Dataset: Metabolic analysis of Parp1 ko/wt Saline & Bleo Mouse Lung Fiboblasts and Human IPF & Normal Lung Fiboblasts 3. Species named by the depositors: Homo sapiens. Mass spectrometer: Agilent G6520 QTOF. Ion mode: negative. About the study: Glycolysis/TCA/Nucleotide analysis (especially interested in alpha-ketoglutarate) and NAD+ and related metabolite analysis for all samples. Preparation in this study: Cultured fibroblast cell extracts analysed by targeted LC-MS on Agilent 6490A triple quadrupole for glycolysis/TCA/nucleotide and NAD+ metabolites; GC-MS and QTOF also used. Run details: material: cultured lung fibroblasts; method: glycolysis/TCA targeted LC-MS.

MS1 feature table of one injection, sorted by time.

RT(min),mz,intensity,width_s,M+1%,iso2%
17.42,479.938,1.4e3,8,-,-
17.42,791.023,1.3e3,10,36,-
17.42,1041.176,1.3e3,6,33,-
17.42,477.945,1.2e3,15,-,-
17.42,753.053,1.2e3,10,38,-
17.42,501.992,1.1e3,12,-,-
17.42,495.915,9.6e2,18,-,-
17.42,775.043,8.1e2,8,-,-
17.44,134.046,3.4e3,16,-,-
17.44,1078.130,1.8e3,11,52,-
17.44,1062.152,1.5e3,11,44,-
17.44,554.006,1.1e3,13,-,-
17.44,983.990,1.1e3,7,-,-
17.44,493.919,1.0e3,8,-,-
17.44,1116.091,9.8e2,9,-,-
17.44,766.003,9.5e2,10,-,-
17.44,730.033,8.4e2,12,-,-
17.44,495.919,8.3e2,10,-,-
17.44,781.982,8.1e2,15,-,-
17.44,1077.088,7.8e2,10,-,-
17.46,424.031,3.4e3,17,-,-
17.46,441.971,1.5e3,15,-,-
17.46,457.941,1.3e3,8,-,-
17.46,769.026,9.6e2,9,-,-
17.46,583.058,8.8e2,12,-,-
17.46,1039.135,8.4e2,9,-,-
17.46,422.997,7.6e2,7,-,-
17.46,1017.150,7.2e2,11,-,-
17.47,708.047,3.4e3,11,35,20
17.47,121.030,2.5e3,14,-,-
17.47,692.070,2.4e3,11,-,-
17.47,396.959,2.3e3,13,22,47
17.47,380.987,2.2e3,9,21,46
17.47,405.020,1.3e3,15,-,-
17.47,622.150,1.2e3,7,-,-
17.47,192.956,1.1e3,8,-,-
17.47,790.033,9.5e2,13,-,-
17.47,755.983,8.7e2,77,-,-
17.47,418.945,8.1e2,12,-,-
17.49,647.062,2.2e3,13,-,-
17.49,1055.105,9.5e2,9,-,-
17.49,813.071,9.1e2,8,-,-
17.49,150.977,9.0e2,9,-,-
17.49,517.059,7.9e2,22,-,-
17.51,345.011,2.6e3,12,-,-
17.51,165.019,2.3e3,7,-,-
17.51,401.004,1.8e3,14,-,-
17.51,829.036,1.3e3,10,-,-
17.51,851.033,1.2e3,6,-,-
17.51,503.980,1.1e3,9,-,-
17.51,867.002,1.1e3,7,-,-
17.51,685.012,9.4e2,10,-,-
17.51,223.021,8.4e2,6,-,-
17.51,338.065,7.7e2,15,-,-
17.51,1005.968,7.7e2,30,-,-
17.51,418.940,7.6e2,10,-,-
17.52,360.983,2.8e3,14,-,-
17.52,254.981,1.6e3,9,-,-
17.52,827.991,1.6e3,14,-,-
17.52,539.946,1.5e3,12,-,-
17.52,280.024,1.4e3,14,-,-
17.52,555.919,1.0e3,14,-,-
17.52,305.036,1.0e3,12,-,-
17.52,540.955,8.7e2,4,-,-
17.52,446.029,8.5e2,25,-,-
17.54,959.990,2.1e3,16,-,-
17.54,857.974,1.0e3,84,-,-
17.56,458.959,2.4e3,11,-,-
17.56,563.987,1.7e3,14,-,-
17.56,706.992,1.6e3,180,-,-
17.56,581.958,9.3e2,24,-,-
17.57,445.034,2.6e3,14,-,-
17.57,442.987,1.8e3,14,-,-
17.57,601.944,1.6e3,11,-,-
17.57,481.048,1.2e3,16,-,-
17.59,579.962,2.3e3,15,-,-
17.59,455.082,1.6e3,23,-,-
17.59,617.917,1.3e3,11,-,-
17.59,247.047,1.2e3,5,-,-
17.59,715.892,9.5e2,12,-,-
17.59,540.961,9.3e2,10,-,-
17.59,503.988,9.1e2,8,-,-
17.59,699.920,8.7e2,11,-,-
17.59,480.958,8.6e2,10,-,-
17.61,556.937,1.3e3,10,-,-
17.61,857.973,1.2e3,39,-,-
17.61,578.913,7.2e2,8,-,-
17.62,154.936,3.2e3,6,-,-
17.62,493.023,2.3e3,13,16,-
17.62,112.936,1.2e3,10,-,-
17.62,437.071,8.7e2,27,-,-
17.62,441.071,7.7e2,6,-,-
17.62,265.039,7.2e2,8,-,-
17.64,356.997,1.0e3,36,-,-
17.64,607.071,8.6e2,19,-,-
17.64,235.178,7.7e2,40,-,-
17.66,230.911,8.7e2,19,-,-
17.66,370.827,7.4e2,10,-,-
17.69,426.789,1.1e3,6,-,-
17.69,291.029,8.5e2,15,-,-
17.71,171.101,8.8e2,42,-,-
17.71,142.021,8.3e2,9,-,-
17.71,289.034,7.5e2,8,-,-
17.72,476.071,1.2e3,18,-,-
17.72,434.859,8.1e2,9,-,-
17.72,118.954,7.8e2,6,-,-
17.72,441.068,7.6e2,10,-,-
17.74,336.885,1.6e3,26,-,-
17.74,214.933,1.2e3,14,-,-
17.74,305.041,1.1e3,16,-,-
17.74,227.200,9.3e2,48,-,-
17.74,624.726,8.8e2,8,-,-
17.76,390.811,7.1e2,13,-,-
17.77,156.930,1.9e3,36,-,-
17.77,984.009,1.2e3,61,-,-
17.77,412.861,1.1e3,9,-,-
17.77,252.920,1.0e3,29,-,-
17.79,229.012,2.6e3,42,-,-
17.79,530.750,8.1e2,21,-,-
17.81,78.959,2.8e3,39,-,-
17.81,608.747,1.2e3,25,-,-
17.81,434.863,9.4e2,12,-,-
17.81,266.970,8.0e2,11,-,-
17.81,318.872,7.4e2,12,-,-
17.81,136.926,7.4e2,23,-,-
17.82,472.816,1.6e3,26,-,-
17.82,338.988,1.6e3,25,-,-
17.82,570.793,1.2e3,25,-,-
17.82,428.790,1.0e3,10,-,-
17.82,354.857,9.1e2,18,-,-
17.82,115.076,7.3e2,26,-,-
17.84,504.765,1.9e3,26,-,-
17.84,332.874,1.3e3,21,-,-
17.86,175.946,1.4e3,32,-,-
17.86,468.804,1.2e3,18,-,-
17.86,492.786,9.6e2,9,-,-
17.86,572.755,9.1e2,21,-,-
17.87,372.834,1.4e3,32,-,-
17.87,700.710,1.2e3,20,-,-
17.87,559.064,1.1e3,41,-,-
17.87,312.873,1.0e3,18,-,-
17.89,178.972,2.5e3,38,-,-
17.89,236.901,2.4e3,27,-,-
17.89,334.860,1.4e3,23,-,-
17.89,684.734,1.1e3,13,-,-
17.89,510.771,8.1e2,28,-,-
17.89,744.685,7.8e2,13,-,-
17.89,356.993,7.3e2,11,-,-
17.91,428.850,2.5e3,21,-,-
17.91,492.791,1.1e3,23,-,-
17.91,296.879,8.5e2,13,-,-
17.91,266.966,7.8e2,17,-,-
17.92,586.768,2.3e3,25,-,-
17.92,548.810,1.8e3,26,-,-
17.92,722.700,1.1e3,22,-,-
17.92,290.864,1.0e3,18,-,-
17.92,116.968,8.9e2,4,-,-
17.92,291.028,8.7e2,8,-,-
17.92,706.725,8.6e2,27,-,-
17.92,470.804,7.6e2,9,-,-
17.92,158.926,7.6e2,21,-,-
17.94,312.867,1.1e3,11,-,-
17.96,234.907,2.9e3,30,-,-
17.96,488.791,2.5e3,28,-,-
17.96,602.741,1.9e3,22,-,-
17.96,624.721,1.4e3,21,-,-
17.96,284.266,1.2e3,89,-,-
17.96,412.875,1.2e3,22,-,-
17.96,171.136,1.1e3,46,-,-
17.96,738.676,8.7e2,12,-,-
17.96,412.819,8.4e2,7,-,-
17.97,564.784,2.2e3,22,-,-
17.97,272.867,1.6e3,40,-,-
17.97,292.867,1.2e3,9,-,-
17.97,306.834,1.1e3,27,-,-
17.97,588.745,9.5e2,14,-,-
17.97,506.767,8.2e2,6,-,-
17.97,354.854,7.7e2,9,-,-
17.99,172.899,1.6e3,28,-,-
17.99,350.830,1.4e3,29,-,-
17.99,508.758,8.7e2,29,-,-
18.01,230.914,1.1e3,18,-,-
18.01,640.699,1.0e3,17,-,-
18.01,442.765,9.5e2,28,-,-
18.01,693.985,9.0e2,25,-,-
18.01,444.762,7.4e2,19,-,-
18.02,370.834,1.2e3,29,-,-
18.02,984.009,1.2e3,10,-,-
18.04,256.236,1.5e3,15,-,-
18.04,310.881,7.1e2,8,-,-
18.07,708.059,1.0e3,18,-,-
18.07,116.971,8.4e2,10,-,-
18.07,290.859,8.0e2,16,-,-
18.07,357.086,7.2e2,8,-,-
18.09,170.902,3.2e3,39,-,-
18.09,304.061,2.4e3,20,-,-
18.09,435.117,2.1e3,11,-,-
18.09,256.238,1.5e3,8,-,-
18.09,236.023,1.0e3,8,-,-
18.09,832.229,9.3e2,15,-,-
18.11,991.284,3.4e3,15,44,-
18.11,826.067,2.6e3,17,77,-
18.11,825.908,1.9e3,18,102,-
18.11,307.077,1.6e3,62,-,-
18.11,304.066,1.5e3,9,-,-
18.11,991.080,1.5e3,14,-,-
18.11,826.570,1.3e3,17,-,-
18.11,992.467,9.6e2,5,-,-
18.11,348.816,7.3e2,7,-,-
18.12,991.885,3.2e3,17,-,-
18.12,604.068,2.8e3,13,-,-
18.12,588.072,2.6e3,13,23,-
18.12,194.902,1.3e3,7,-,-
18.12,999.681,9.4e2,7,-,-
18.12,842.415,8.4e2,8,50,-
18.14,992.079,2.1e3,13,-,-
18.14,241.216,1.1e3,125,-,-
18.14,998.888,1.0e3,13,-,-
18.14,904.989,9.6e2,13,-,-
18.14,983.994,9.0e2,10,-,-
18.14,707.912,8.7e2,9,-,-
18.14,832.058,7.7e2,14,-,-
18.14,143.043,7.6e2,18,-,-
18.14,884.005,7.5e2,12,-,-
18.16,747.073,3.3e3,14,-,-
18.16,826.232,2.4e3,17,-,-
18.16,992.089,2.2e3,10,-,-
18.16,135.894,1.8e3,12,-,-
18.16,999.275,1.5e3,19,-,-
18.16,999.069,1.4e3,15,-,-
18.16,230.911,1.1e3,30,-,-
18.16,920.957,9.7e2,9,-,-
18.16,196.928,9.2e2,19,-,-
18.16,867.031,8.8e2,11,-,-
18.16,308.073,7.8e2,42,-,-
18.16,132.900,7.7e2,10,-,-
18.17,822.987,1.7e3,15,-,-
18.17,860.941,9.7e2,20,-,-
18.17,749.071,8.7e2,11,-,-
18.17,828.991,8.6e2,14,-,-
18.17,338.048,8.6e2,19,-,-
18.19,769.055,3.1e3,12,31,21
18.19,154.941,2.5e3,7,-,-
18.19,883.006,1.4e3,13,-,-
18.19,192.899,8.5e2,11,-,-
18.21,116.927,1.5e3,12,-,-
18.21,844.969,1.4e3,14,-,-
18.21,824.980,1.0e3,15,-,-
18.21,601.318,9.7e2,14,47,-
18.21,707.775,8.1e2,16,-,-
18.21,846.961,7.8e2,12,-,-
18.21,731.091,7.6e2,8,-,-
18.21,724.321,7.4e2,9,62,-
18.22,272.087,3.1e3,16,19,-
18.22,128.034,1.7e3,25,-,-
18.22,256.234,1.5e3,6,-,-
18.22,787.023,1.2e3,16,-,-
18.22,710.040,1.2e3,9,-,-
18.22,748.076,9.2e2,10,-,-
18.22,856.979,9.2e2,33,-,-
18.22,825.731,7.8e2,9,-,-
18.22,596.015,7.7e2,9,-,-
18.22,729.012,7.3e2,7,-,-
18.24,786.028,1.1e3,13,-,-
18.24,306.565,8.0e2,8,-,-
18.24,999.480,7.9e2,6,-,-
18.26,324.044,1.4e3,15,-,-
18.26,693.061,1.3e3,16,-,-
18.26,601.325,1.2e3,12,-,-
18.26,655.106,1.2e3,15,-,-
18.27,653.094,8.7e2,9,-,-
18.27,316.058,7.6e2,11,-,-
18.29,798.944,8.9e2,13,-,-
18.29,193.053,7.9e2,7,-,-
18.31,194.945,1.3e3,8,-,-
18.31,782.970,1.1e3,16,-,-
18.31,800.937,8.6e2,13,-,-
18.31,1034.145,7.1e2,10,-,-
18.34,1050.111,8.9e2,12,54,-
18.36,1012.155,1.3e3,12,51,-
18.36,984.005,1.2e3,45,-,-
18.36,974.200,1.0e3,9,42,-
18.36,571.901,9.3e2,17,-,-
18.36,208.935,9.0e2,11,-,-
18.36,1034.129,7.5e2,8,-,-
18.36,882.025,7.3e2,28,-,-
18.39,725.099,2.4e3,8,34,-
18.39,401.007,1.6e3,14,-,-
18.39,509.916,8.7e2,14,-,-
18.39,440.017,7.5e2,9,-,-
18.39,460.021,7.4e2,12,-,-
18.41,420.006,2.1e3,12,-,-
18.41,482.005,1.2e3,10,-,-
18.41,436.985,9.0e2,15,-,-
18.41,801.007,7.4e2,11,-,-
18.42,763.061,2.8e3,11,37,22
18.42,497.980,2.8e3,15,-,-
18.42,421.996,1.7e3,14,-,-
18.42,256.234,1.6e3,29,-,-
18.42,511.905,1.1e3,12,-,-
18.42,495.923,9.8e2,8,-,-
18.42,227.199,9.6e2,30,-,-
18.42,836.997,8.0e2,8,-,-
18.42,581.952,7.3e2,27,-,-
18.42,547.864,7.1e2,11,-,-
18.44,473.936,2.5e3,15,-,-
18.44,475.932,1.6e3,13,-,-
18.46,437.975,3.3e3,14,-,-
18.46,457.965,1.5e3,11,-,-
18.46,459.956,1.0e3,14,-,-
18.46,246.889,9.8e2,18,-,-
18.47,402.004,1.1e3,16,-,-
18.47,585.833,7.2e2,16,-,-
18.51,114.923,7.7e2,14,-,-
18.51,193.052,7.1e2,11,-,-
18.52,959.991,2.1e3,20,-,-
18.52,132.867,8.7e2,20,-,-
18.52,344.034,8.3e2,15,-,-
18.52,134.934,7.7e2,8,-,-
18.54,596.012,8.4e2,29,-,-
18.56,176.983,2.0e3,156,-,-
18.56,232.922,1.6e3,18,-,-
18.56,192.900,8.1e2,37,-,-
18.57,210.915,1.6e3,18,-,-
18.57,171.138,7.4e2,17,-,-
18.59,173.005,2.9e3,57,-,-
18.59,605.998,1.4e3,46,-,-
18.59,249.035,1.3e3,11,-,-
18.59,487.284,1.1e3,32,-,-
18.59,299.005,8.4e2,16,-,-
18.59,1007.987,7.2e2,6,-,-
18.61,230.914,1.3e3,12,-,-
18.62,270.932,1.1e3,39,-,-
18.64,116.968,1.6e3,46,-,-
18.66,130.087,7.9e2,39,-,-
18.67,143.001,7.3e2,19,-,-
18.71,1005.967,8.4e2,50,-,-
18.72,343.071,2.0e3,18,-,-
18.72,532.859,1.5e3,21,-,-
18.72,500.919,8.2e2,18,-,-
18.74,194.945,9.2e2,16,-,-
18.74,289.065,9.1e2,6,-,-
18.74,487.288,9.1e2,13,-,-
18.74,504.953,7.7e2,19,-,-
18.74,558.891,7.4e2,5,-,-
18.76,135.030,2.7e3,18,-,-
18.76,406.988,2.0e3,18,-,-
18.76,210.999,1.4e3,9,-,-
18.76,868.952,7.4e2,7,-,-
18.76,299.004,7.2e2,12,-,-
18.77,404.997,2.5e3,21,-,-
18.77,466.997,1.4e3,17,20,-
18.77,983.992,1.1e3,7,-,-
18.77,882.886,1.0e3,16,46,-
18.77,939.995,9.7e2,14,-,-
18.77,426.989,8.3e2,11,-,-
18.77,594.843,7.8e2,22,-,-
18.77,728.995,7.3e2,33,-,-
18.79,445.011,2.3e3,17,19,-
18.79,755.021,2.1e3,11,-,-
18.79,1081.084,1.6e3,10,44,-
18.79,828.958,1.3e3,15,31,-
18.79,267.073,1.3e3,16,-,-
18.79,425.012,1.3e3,11,-,-
18.79,1043.132,1.1e3,11,40,-
18.79,498.884,9.3e2,22,-,-
18.79,578.876,7.5e2,9,-,-
18.79,502.909,7.1e2,19,-,-
18.81,717.066,2.0e3,14,37,-
18.81,496.889,1.6e3,19,-,-
18.81,844.928,1.5e3,14,33,96
18.81,785.980,1.4e3,4,-,-
18.81,792.982,1.4e3,15,21,-
18.81,210.921,1.2e3,5,-,-
18.81,480.909,1.2e3,22,-,-
18.81,520.924,1.1e3,15,-,-
18.81,790.997,9.6e2,11,32,-
18.81,171.135,9.3e2,19,-,-
18.81,866.913,8.6e2,9,-,-
18.81,1103.067,7.3e2,9,-,-
18.82,734.041,2.6e3,13,42,-
18.82,807.986,2.1e3,32,-,-
18.82,808.962,2.0e3,15,34,33
18.82,406.984,2.0e3,18,-,-
18.82,534.853,1.5e3,21,-,-
18.82,520.918,1.2e3,14,-,-
18.82,281.245,8.9e2,10,-,-
18.82,856.982,7.4e2,35,-,-
18.82,1065.110,7.3e2,9,-,-
18.84,518.884,1.4e3,22,-,-
18.84,1119.043,1.2e3,11,45,-
18.84,281.248,1.1e3,56,-,-
18.84,421.972,1.1e3,7,-,-
18.84,143.106,8.7e2,57,-,-
18.84,273.034,8.4e2,17,-,-
18.84,920.854,8.0e2,14,-,-
18.84,756.008,7.8e2,10,56,-
18.84,556.885,7.8e2,13,-,-
18.84,494.902,7.6e2,17,-,-
18.86,444.950,1.9e3,22,-,-
